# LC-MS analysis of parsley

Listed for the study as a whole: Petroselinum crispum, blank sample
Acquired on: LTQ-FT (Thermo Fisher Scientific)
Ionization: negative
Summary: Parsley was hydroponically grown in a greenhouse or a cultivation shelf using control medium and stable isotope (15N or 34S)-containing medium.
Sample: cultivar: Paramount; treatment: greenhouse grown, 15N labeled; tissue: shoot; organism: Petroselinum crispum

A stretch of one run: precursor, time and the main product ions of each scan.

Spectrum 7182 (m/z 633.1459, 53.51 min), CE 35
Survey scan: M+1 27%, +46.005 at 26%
469.1530[0.07]
470.2326[0.04]
571.3482[0.08]
573.2917[0.06]
586.4348[0.32]
589.0828[1.00]
591.1787[0.07]
611.2344[0.05]
615.0860[0.33]

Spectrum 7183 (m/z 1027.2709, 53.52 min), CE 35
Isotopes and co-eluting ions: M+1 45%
291.0058[0.04]
367.2581[0.08]
469.1249[0.34]
507.1925[0.04]
545.2703[0.10]
563.2104[0.07]
615.2329[0.07]
701.1243[0.05]
719.4290[0.05]
761.1414[0.08]
862.9070[0.05]
934.6450[0.04]
974.7734[0.06]
983.0663[1.00]
1009.2632[0.08]

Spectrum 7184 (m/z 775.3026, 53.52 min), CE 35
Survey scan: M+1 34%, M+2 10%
731.2505[1.00]

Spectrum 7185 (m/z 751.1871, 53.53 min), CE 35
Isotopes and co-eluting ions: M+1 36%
545.2002[0.06]
587.1539[1.00]
605.1459[0.08]
691.1075[0.09]
709.0823[0.37]

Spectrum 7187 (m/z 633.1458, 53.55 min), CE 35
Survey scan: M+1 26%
469.1764[0.07]
586.2162[0.07]
589.0944[1.00]
614.1946[0.05]
615.2357[0.11]

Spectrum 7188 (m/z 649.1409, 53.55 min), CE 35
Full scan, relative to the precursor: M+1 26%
313.0935[0.10]
473.2817[0.05]
572.4803[0.09]
573.3889[0.49]
587.3887[0.05]
588.1949[0.21]
589.1920[0.10]
605.1094[0.64]
606.1741[0.10]
607.1662[0.06]
616.3841[0.21]
617.2829[1.00]
631.1337[0.06]

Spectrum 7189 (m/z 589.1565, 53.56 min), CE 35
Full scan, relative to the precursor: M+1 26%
253.0653[1.00]
295.0864[0.16]
547.1533[0.10]

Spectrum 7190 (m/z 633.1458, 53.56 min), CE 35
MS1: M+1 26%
426.4987[0.09]
436.1275[0.10]
440.3519[0.12]
455.4844[0.07]
470.3984[0.13]
471.2735[0.09]
548.3453[0.07]
557.1437[0.07]
572.3713[0.21]
574.0287[0.36]
586.8602[0.25]
590.1880[0.48]
598.3415[0.15]
611.6339[0.20]
612.3132[0.16]
615.7557[0.37]
616.3741[1.00]
617.8070[0.17]

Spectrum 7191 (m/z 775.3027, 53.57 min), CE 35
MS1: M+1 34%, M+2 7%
730.3028[0.04]
731.3111[1.00]

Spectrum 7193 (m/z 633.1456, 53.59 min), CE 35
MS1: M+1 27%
589.0861[1.00]
615.3583[0.09]

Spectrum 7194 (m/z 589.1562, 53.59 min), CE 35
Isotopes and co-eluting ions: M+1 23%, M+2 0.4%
253.0234[1.00]
295.0438[0.15]
547.0844[0.11]

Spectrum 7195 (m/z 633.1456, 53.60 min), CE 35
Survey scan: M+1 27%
240.1749[0.11]
441.2534[0.16]
470.2828[0.29]
502.2307[0.11]
511.9366[0.11]
530.2391[0.13]
546.2264[0.10]
572.2512[0.15]
573.7307[0.26]
574.4494[0.12]
586.3880[0.33]
588.8431[0.35]
590.2307[0.30]
598.5624[0.15]
600.7909[0.15]
611.7480[0.19]
615.4062[0.29]
616.3000[1.00]

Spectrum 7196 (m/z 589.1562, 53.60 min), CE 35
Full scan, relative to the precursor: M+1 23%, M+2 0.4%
253.0609[1.00]
254.1174[0.17]
295.0568[0.17]
457.0206[0.04]
547.1204[0.10]

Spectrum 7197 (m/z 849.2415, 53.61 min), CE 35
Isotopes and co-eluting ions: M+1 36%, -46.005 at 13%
653.0539[0.09]
805.2543[1.00]
830.6865[0.06]
831.5029[0.08]

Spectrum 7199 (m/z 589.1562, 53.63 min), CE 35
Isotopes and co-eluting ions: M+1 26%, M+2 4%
253.0871[1.00]
295.0774[0.17]
547.0198[0.13]

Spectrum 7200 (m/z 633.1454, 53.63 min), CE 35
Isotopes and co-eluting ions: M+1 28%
404.9866[0.14]
470.0747[0.16]
501.8903[0.19]
508.1945[0.21]
546.4040[0.69]
562.1340[0.15]
572.4493[0.34]
573.3242[0.17]
574.1182[0.30]
587.1760[0.29]
589.4742[0.26]
590.3729[0.25]
591.8801[0.25]
598.1468[0.17]
613.4083[0.15]
615.5211[0.37]
616.3194[1.00]
620.5020[0.16]

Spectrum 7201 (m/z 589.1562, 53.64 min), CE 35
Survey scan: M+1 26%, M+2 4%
253.1145[1.00]
254.1041[0.11]
295.0649[0.17]
457.0696[0.04]
547.0440[0.10]

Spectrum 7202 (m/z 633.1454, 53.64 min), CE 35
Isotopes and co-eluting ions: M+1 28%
284.0744[0.29]
299.1754[1.00]
441.2145[0.08]
575.1563[0.16]
591.3973[0.06]
593.2816[0.26]
616.5533[0.05]
617.2334[0.29]

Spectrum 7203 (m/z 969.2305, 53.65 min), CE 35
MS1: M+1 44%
291.0651[0.25]
367.0306[0.21]
411.1547[0.40]
625.5468[0.23]
659.0841[0.62]
680.6954[0.20]
709.4283[0.23]
759.4097[0.29]
781.9787[0.31]
805.5305[0.27]
827.1727[0.22]
845.0822[0.21]
880.9156[0.40]
881.6079[0.33]
924.8386[1.00]
925.4802[0.93]
939.5613[0.23]
950.6682[0.26]

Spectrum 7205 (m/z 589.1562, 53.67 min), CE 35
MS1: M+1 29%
253.1825[1.00]
295.0145[0.12]
547.0941[0.07]

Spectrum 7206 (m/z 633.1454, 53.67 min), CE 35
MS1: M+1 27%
284.1664[0.12]
299.1406[1.00]
341.0962[0.04]
441.1931[0.05]
575.3299[0.11]
593.2613[0.19]
617.1826[0.18]

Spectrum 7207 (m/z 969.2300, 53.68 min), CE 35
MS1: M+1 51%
291.1841[0.58]
488.6592[0.17]
533.3416[0.19]
534.0159[0.22]
606.0323[0.24]
698.3788[0.30]
724.3788[0.21]
767.5156[0.19]
805.2643[0.31]
841.9516[0.17]
881.0685[1.00]
893.3381[0.17]
907.2081[0.34]
909.7350[0.33]
925.1757[0.35]
935.1852[0.22]
950.8666[0.76]
951.6768[0.52]

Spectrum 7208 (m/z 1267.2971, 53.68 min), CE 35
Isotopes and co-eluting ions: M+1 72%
589.4307[0.16]
615.1340[0.30]
741.4205[0.29]
964.4850[0.22]
985.4247[0.21]
1103.1462[0.11]
1106.8583[0.51]
1108.4841[0.26]
1115.0371[0.14]
1179.2653[0.18]
1204.1235[0.15]
1217.7913[0.21]
1222.4805[1.00]
1223.3210[0.92]
1231.5400[0.11]
1236.6006[0.14]
1247.4838[0.16]
1248.2770[0.12]

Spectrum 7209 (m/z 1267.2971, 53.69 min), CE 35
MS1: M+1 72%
487.0919[0.20]
517.3961[0.18]
914.1010[0.16]
1108.2379[0.46]
1129.0820[0.15]
1131.5107[0.16]
1161.2444[0.09]
1205.3035[0.30]
1213.7505[0.19]
1223.8396[1.00]
1224.5084[0.95]
1236.7559[0.13]
1250.3606[0.30]

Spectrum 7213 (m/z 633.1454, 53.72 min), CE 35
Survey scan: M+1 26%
284.0693[0.24]
299.0916[1.00]
341.1876[0.04]
503.4114[0.05]
547.1465[0.05]
575.1104[0.18]
591.3461[0.05]
593.0972[0.27]
616.8146[0.08]
617.4849[0.13]

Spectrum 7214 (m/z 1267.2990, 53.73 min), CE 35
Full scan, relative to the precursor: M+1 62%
403.4513[0.22]
589.2758[0.15]
631.3732[0.30]
684.2865[0.44]
869.2980[0.16]
1005.4469[0.19]
1090.5333[0.23]
1105.8389[0.18]
1106.8186[0.70]
1171.0850[0.20]
1178.0291[0.38]
1204.1726[0.39]
1222.2004[1.00]
1222.8599[0.14]
1223.5549[0.26]
1235.4226[0.21]
1236.3470[0.21]
1249.4174[0.32]

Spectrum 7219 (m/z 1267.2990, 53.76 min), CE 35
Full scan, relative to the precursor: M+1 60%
631.2735[0.16]
633.0544[0.19]
719.3251[0.10]
781.2894[0.15]
873.3464[0.10]
906.8470[0.09]
1064.8442[0.33]
1105.9536[0.36]
1107.1116[0.85]
1145.2598[0.14]
1148.1104[0.16]
1221.6195[0.16]
1222.5792[1.00]
1230.6960[0.26]
1231.5540[0.09]
1234.2045[0.40]
1235.7145[0.10]
1248.1388[0.12]

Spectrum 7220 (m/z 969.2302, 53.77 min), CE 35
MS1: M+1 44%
291.3018[0.21]
367.0213[0.50]
405.3363[0.53]
631.6650[0.25]
727.3895[0.32]
769.9537[0.65]
800.2210[0.16]
834.6237[0.45]
852.3075[0.66]
854.1862[0.47]
882.0662[1.00]
925.4757[0.98]
951.9410[0.23]
952.6810[0.85]

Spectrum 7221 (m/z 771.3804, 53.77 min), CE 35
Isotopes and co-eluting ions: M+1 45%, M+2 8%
727.3707[1.00]

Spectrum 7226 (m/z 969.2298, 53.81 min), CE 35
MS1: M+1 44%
326.2332[0.22]
491.3770[0.21]
602.2595[0.29]
606.4346[0.23]
616.3237[0.32]
631.5187[0.51]
670.1291[0.45]
748.2669[0.79]
773.0596[0.16]
865.1414[0.19]
881.9445[0.66]
894.1224[0.20]
910.4487[0.20]
925.2470[0.71]
926.1381[1.00]
938.0670[0.24]
951.7988[0.44]
952.6183[0.18]

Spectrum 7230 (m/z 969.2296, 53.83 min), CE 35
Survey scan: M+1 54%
291.2438[0.22]
368.1365[0.36]
410.8676[0.37]
580.7164[0.13]
590.5626[0.14]
606.3220[0.24]
631.6868[1.00]
632.6456[0.37]
709.0757[0.12]
710.2314[0.23]
778.4821[0.17]
788.0361[0.11]
842.1879[0.45]
862.0923[0.21]
869.1425[0.22]
879.0466[0.28]
925.4539[0.75]
926.2044[0.23]

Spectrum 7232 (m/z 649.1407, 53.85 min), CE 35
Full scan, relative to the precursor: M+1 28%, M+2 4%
313.0159[0.07]
455.2834[0.05]
473.2780[1.00]
474.3316[0.27]
587.3281[0.04]
589.5186[0.08]
605.5087[0.07]
606.3214[0.09]
618.2607[0.05]
627.6394[0.08]
631.3710[0.17]
632.2844[0.13]

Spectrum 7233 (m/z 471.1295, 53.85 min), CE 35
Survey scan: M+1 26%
163.0808[0.52]
307.1520[1.00]
325.1808[0.28]
424.2498[0.06]
425.2524[0.07]
427.2212[0.73]

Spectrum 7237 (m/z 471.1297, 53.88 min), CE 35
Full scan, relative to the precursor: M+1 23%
163.0700[0.49]
307.0690[1.00]
325.0848[0.22]
425.3089[0.08]
427.1745[0.66]

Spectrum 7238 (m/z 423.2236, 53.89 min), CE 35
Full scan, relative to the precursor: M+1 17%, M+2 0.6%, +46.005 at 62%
161.0089[0.12]
291.2008[1.00]
292.2047[0.20]

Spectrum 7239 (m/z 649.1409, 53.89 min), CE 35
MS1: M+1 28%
312.9814[0.06]
314.1571[0.10]
455.2485[0.06]
473.2871[1.00]
474.3607[0.20]
491.3466[0.07]
517.7951[0.05]
587.3160[0.06]
588.4087[0.10]
589.3302[0.12]
590.1033[0.07]
605.4838[0.08]
606.2177[0.32]
617.5080[0.09]
628.0899[0.10]
631.2854[0.26]
632.3734[0.19]

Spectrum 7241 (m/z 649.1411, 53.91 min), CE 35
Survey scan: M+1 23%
313.1176[0.10]
473.2612[0.29]
587.3286[0.07]
588.4520[0.07]
589.3702[0.06]
605.1555[1.00]
606.2046[0.05]
607.2221[0.05]
617.2294[0.07]
631.1871[0.13]

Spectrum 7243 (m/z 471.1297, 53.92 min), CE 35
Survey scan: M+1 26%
145.0871[0.04]
163.0226[0.51]
307.1789[1.00]
325.1946[0.20]
425.4273[0.05]
427.3117[0.67]

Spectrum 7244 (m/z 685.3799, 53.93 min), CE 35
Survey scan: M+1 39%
477.3603[0.12]
522.3611[0.05]
523.3925[1.00]

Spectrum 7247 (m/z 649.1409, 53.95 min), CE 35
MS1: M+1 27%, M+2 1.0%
313.2205[0.13]
473.3442[0.15]
587.2919[0.05]
588.1863[0.09]
589.3541[0.06]
605.1710[1.00]
606.1701[0.06]
631.3029[0.09]

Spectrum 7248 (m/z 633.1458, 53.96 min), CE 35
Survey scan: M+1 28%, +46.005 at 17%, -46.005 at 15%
469.1759[0.16]
470.1430[0.23]
471.1852[0.26]
489.2619[0.05]
545.1933[0.48]
570.1481[0.07]
571.2558[0.11]
587.3082[0.04]
589.1555[1.00]
610.9710[0.13]
615.1274[0.21]

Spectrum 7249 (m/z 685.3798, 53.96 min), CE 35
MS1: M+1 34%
477.3266[0.12]
505.3342[0.04]
523.3474[1.00]

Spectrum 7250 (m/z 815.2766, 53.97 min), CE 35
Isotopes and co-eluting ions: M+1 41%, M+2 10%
343.2385[0.15]
507.1816[1.00]
545.3105[0.07]
549.1694[0.54]
563.3148[0.04]
573.0800[0.08]
587.1546[0.26]
591.2316[0.15]
633.1666[0.04]
651.1303[0.07]

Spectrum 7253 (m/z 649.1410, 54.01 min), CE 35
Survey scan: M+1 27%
313.1666[0.12]
473.3798[0.09]
499.0510[0.05]
587.1020[0.05]
588.1337[0.07]
589.2959[0.06]
604.5156[0.10]
605.1774[1.00]
606.1812[0.08]
607.2188[0.07]
617.2316[0.05]
630.2470[0.05]
631.2048[0.07]

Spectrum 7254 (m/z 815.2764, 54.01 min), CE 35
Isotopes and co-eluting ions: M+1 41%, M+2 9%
343.2339[0.13]
507.1999[1.00]
545.2332[0.06]
549.2563[0.43]
587.2540[0.18]
591.2328[0.13]
633.2784[0.06]
651.2264[0.06]

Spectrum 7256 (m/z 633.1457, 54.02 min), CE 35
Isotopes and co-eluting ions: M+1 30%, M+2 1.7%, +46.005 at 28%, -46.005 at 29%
407.2291[0.09]
469.2904[0.33]
470.2505[0.75]
471.2589[0.51]
487.1351[0.10]
488.3997[0.08]
489.1848[0.12]
530.2967[0.07]
545.2894[0.58]
563.2209[0.08]
570.3531[0.11]
571.2418[0.07]
573.1622[0.08]
587.3192[0.10]
589.0280[1.00]
594.6169[0.07]
611.1525[0.83]
615.2946[0.34]

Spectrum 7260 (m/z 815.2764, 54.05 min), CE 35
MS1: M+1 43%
343.2319[0.18]
489.1857[0.04]
507.1854[1.00]
549.1852[0.57]
573.3173[0.08]
587.2129[0.14]
591.3201[0.14]
633.0846[0.07]
651.1274[0.09]

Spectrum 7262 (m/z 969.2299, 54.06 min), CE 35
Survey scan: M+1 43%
291.1723[0.27]
367.3147[0.53]
453.3687[0.08]
564.0289[0.09]
588.2692[0.23]
601.2253[0.20]
615.3643[0.10]
659.2119[0.09]
661.3174[0.13]
681.3856[0.08]
805.1550[0.16]
848.3550[0.10]
880.9666[0.29]
883.1402[0.24]
924.2376[0.31]
925.0076[1.00]
925.6122[0.08]
950.9920[0.29]

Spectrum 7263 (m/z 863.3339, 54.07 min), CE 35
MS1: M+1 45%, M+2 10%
269.0739[0.44]
317.2912[0.07]
545.2363[1.00]
563.2258[0.61]
593.3509[0.20]
803.2093[0.46]
827.3572[0.04]
845.3469[0.57]

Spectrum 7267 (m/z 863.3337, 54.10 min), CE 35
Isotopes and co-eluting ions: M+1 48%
269.1669[0.39]
317.2048[0.05]
545.1883[1.00]
563.1534[0.51]
593.3843[0.19]
803.2531[0.31]
845.2825[0.48]

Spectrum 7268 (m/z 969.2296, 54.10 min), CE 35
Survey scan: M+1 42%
291.0975[0.23]
366.7102[0.10]
367.3751[0.07]
563.5172[0.08]
599.2524[0.10]
605.2476[0.08]
606.1847[0.07]
607.3656[0.13]
639.2150[0.07]
659.4797[0.15]
782.8969[0.07]
805.2482[0.11]
880.9484[0.30]
907.7143[0.08]
909.5419[0.13]
925.1690[1.00]
950.5980[0.25]
951.3936[0.18]

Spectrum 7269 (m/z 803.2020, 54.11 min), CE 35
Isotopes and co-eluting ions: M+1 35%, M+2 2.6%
269.0888[0.05]
545.3249[0.10]
587.2275[0.45]
605.1468[0.28]
659.4536[0.13]
701.3749[0.08]
759.1843[1.00]
761.2840[0.04]
785.2407[0.07]

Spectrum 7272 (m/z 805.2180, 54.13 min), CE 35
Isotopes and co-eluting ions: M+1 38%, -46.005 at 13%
587.1754[0.05]
588.1851[0.07]
606.0944[0.05]
760.2230[0.09]
761.2889[1.00]

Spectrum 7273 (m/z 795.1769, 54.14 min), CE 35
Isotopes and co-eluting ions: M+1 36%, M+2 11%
750.6489[0.24]
751.2518[1.00]
777.1371[0.06]

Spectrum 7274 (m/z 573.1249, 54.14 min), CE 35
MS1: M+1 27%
529.2408[1.00]

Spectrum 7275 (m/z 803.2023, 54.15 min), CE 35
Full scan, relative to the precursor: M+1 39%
269.0417[0.05]
545.4512[0.11]
563.2728[0.10]
587.2478[1.00]
605.2543[0.56]
659.4884[0.18]
701.4094[0.07]
759.2711[0.92]
760.9351[0.06]
785.3323[0.11]

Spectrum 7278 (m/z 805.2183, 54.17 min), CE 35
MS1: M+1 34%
761.1627[1.00]

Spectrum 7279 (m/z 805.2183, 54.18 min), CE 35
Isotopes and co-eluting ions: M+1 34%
587.2811[0.04]
588.2692[0.04]
606.2339[0.06]
761.5762[0.26]
762.2147[1.00]

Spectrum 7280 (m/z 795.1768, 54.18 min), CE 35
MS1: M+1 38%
651.3492[0.11]
750.6370[0.25]
751.2770[1.00]
777.1923[0.09]

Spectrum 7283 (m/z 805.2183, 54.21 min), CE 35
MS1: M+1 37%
761.2198[1.00]
